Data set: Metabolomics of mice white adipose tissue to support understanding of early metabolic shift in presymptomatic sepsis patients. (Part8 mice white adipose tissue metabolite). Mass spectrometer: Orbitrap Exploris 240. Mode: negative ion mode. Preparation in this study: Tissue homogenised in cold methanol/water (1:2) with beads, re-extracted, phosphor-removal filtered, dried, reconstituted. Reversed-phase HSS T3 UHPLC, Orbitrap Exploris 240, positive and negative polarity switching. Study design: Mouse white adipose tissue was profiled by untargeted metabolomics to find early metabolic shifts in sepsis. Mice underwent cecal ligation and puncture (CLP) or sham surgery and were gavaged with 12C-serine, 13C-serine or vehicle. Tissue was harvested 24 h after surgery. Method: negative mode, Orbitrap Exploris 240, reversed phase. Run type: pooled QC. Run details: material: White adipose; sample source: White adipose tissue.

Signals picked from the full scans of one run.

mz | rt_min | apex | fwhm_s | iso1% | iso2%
217.931 | 1.22 | 6.0e4 | 3 | - | -
402.026 | 1.22 | 5.7e4 | 4 | - | -
205.053 | 1.22 | 5.5e4 | 3 | - | -
101.024 | 1.22 | 5.4e4 | 5 | - | -
286.974 | 1.22 | 4.9e4 | 3 | - | -
150.071 | 1.22 | 4.8e4 | 3 | - | -
354.073 | 1.22 | 4.4e4 | 4 | - | -
245.971 | 1.23 | 1.6e5 | 4 | - | -
367.105 | 1.23 | 1.5e5 | 3 | - | -
300.040 | 1.23 | 1.1e5 | 3 | - | -
270.911 | 1.23 | 7.1e4 | 3 | - | -
105.017 | 1.23 | 7.1e4 | 3 | - | -
113.024 | 1.23 | 6.4e4 | 4 | - | -
71.014 | 1.23 | 6.3e4 | 3 | - | -
161.046 | 1.23 | 6.3e4 | 9 | - | -
347.018 | 1.23 | 5.9e4 | 3 | - | -
152.996 | 1.23 | 5.9e4 | 3 | - | -
135.030 | 1.23 | 4.3e4 | 5 | - | -
117.000 | 1.23 | 4.1e4 | 2 | - | -
143.035 | 1.23 | 3.2e4 | 3 | - | -
262.769 | 1.24 | 1.2e5 | 2 | - | -
249.808 | 1.24 | 1.1e5 | 5 | - | -
260.772 | 1.24 | 8.3e4 | 2 | - | -
343.892 | 1.24 | 7.8e4 | 6 | - | -
181.072 | 1.24 | 4.0e4 | 4 | - | -
404.819 | 1.24 | 3.3e4 | 3 | - | -
256.772 | 1.25 | 1.6e5 | 4 | - | -
250.782 | 1.25 | 1.0e5 | 4 | - | -
262.806 | 1.25 | 8.1e4 | 3 | - | -
185.875 | 1.25 | 7.9e4 | 4 | - | -
307.915 | 1.25 | 6.1e4 | 5 | - | -
221.852 | 1.25 | 4.3e4 | 3 | - | -
301.925 | 1.25 | 4.0e4 | 3 | - | -
223.849 | 1.25 | 3.6e4 | 4 | - | -
267.944 | 1.26 | 1.7e5 | 4 | - | -
244.877 | 1.26 | 1.5e5 | 3 | - | -
246.874 | 1.26 | 9.9e4 | 3 | - | -
157.845 | 1.26 | 9.1e4 | 2 | - | -
139.984 | 1.26 | 8.7e4 | 3 | - | -
225.099 | 1.26 | 8.3e4 | 3 | - | -
269.941 | 1.26 | 6.7e4 | 3 | - | -
120.012 | 1.26 | 6.0e4 | 3 | - | -
159.842 | 1.26 | 5.8e4 | 2 | - | -
209.908 | 1.26 | 5.4e4 | 3 | - | -
194.103 | 1.28 | 1.6e5 | 3 | - | -
313.950 | 1.28 | 4.7e4 | 5 | - | -
222.985 | 1.28 | 4.5e4 | 4 | - | -
162.077 | 1.28 | 3.8e4 | 3 | - | -
176.979 | 1.28 | 3.6e4 | 5 | - | -
323.059 | 1.28 | 3.4e4 | 3 | - | -
277.973 | 1.28 | 3.4e4 | 5 | - | -
260.089 | 1.28 | 3.1e4 | 3 | - | -
134.988 | 1.29 | 1.2e5 | 19 | - | -
308.099 | 1.29 | 8.8e4 | 3 | - | -
174.865 | 1.29 | 6.0e4 | 13 | - | -
124.886 | 1.29 | 5.7e4 | 5 | - | -
203.067 | 1.29 | 5.6e4 | 3 | - | -
152.979 | 1.29 | 3.7e4 | 3 | - | -
123.878 | 1.30 | 5.0e4 | 6 | - | -
174.088 | 1.30 | 4.6e4 | 3 | - | -
131.083 | 1.30 | 4.5e4 | 3 | - | -
143.884 | 1.30 | 4.3e4 | 6 | - | -
168.875 | 1.30 | 3.3e4 | 10 | - | -
205.083 | 1.30 | 3.3e4 | 7 | - | -
258.916 | 1.30 | 3.1e4 | 3 | - | -
221.843 | 1.31 | 1.8e5 | 7 | - | -
238.858 | 1.31 | 1.4e5 | 8 | - | -
165.844 | 1.31 | 1.0e5 | 6 | - | -
187.873 | 1.31 | 9.6e4 | 6 | - | -
239.115 | 1.31 | 9.5e4 | 3 | - | -
240.855 | 1.31 | 9.5e4 | 7 | - | -
189.870 | 1.31 | 7.9e4 | 7 | - | -
129.867 | 1.31 | 7.2e4 | 7 | - | -
213.873 | 1.31 | 4.9e4 | 7 | - | -
316.801 | 1.31 | 4.7e4 | 4 | - | -
267.848 | 1.31 | 4.6e4 | 5 | - | -
237.934 | 1.32 | 1.5e5 | 3 | - | -
162.893 | 1.32 | 9.6e4 | 7 | - | -
219.863 | 1.32 | 7.4e4 | 7 | - | -
265.851 | 1.32 | 6.7e4 | 6 | - | -
247.962 | 1.32 | 5.7e4 | 3 | - | -
223.840 | 1.32 | 4.4e4 | 5 | - | -
277.904 | 1.32 | 4.4e4 | 3 | - | -
346.944 | 1.33 | 1.0e5 | 3 | - | -
160.893 | 1.33 | 6.9e4 | 7 | - | -
308.971 | 1.33 | 5.3e4 | 3 | - | -
156.895 | 1.33 | 4.7e4 | 8 | - | -
190.888 | 1.33 | 3.9e4 | 4 | - | -
82.954 | 1.33 | 3.8e4 | 3 | - | -
149.046 | 1.33 | 3.7e4 | 7 | - | -
347.995 | 1.34 | 1.9e5 | 3 | - | -
344.947 | 1.34 | 1.8e5 | 3 | - | -
274.919 | 1.34 | 1.6e5 | 3 | - | -
345.864 | 1.34 | 1.6e5 | 3 | - | -
220.083 | 1.34 | 1.5e5 | 5 | - | -
347.860 | 1.34 | 1.4e5 | 3 | - | -
110.985 | 1.34 | 1.4e5 | 3 | - | -
406.112 | 1.34 | 1.3e5 | 2 | - | -
266.088 | 1.34 | 1.2e5 | 5 | - | -
283.939 | 1.34 | 1.0e5 | 4 | - | -
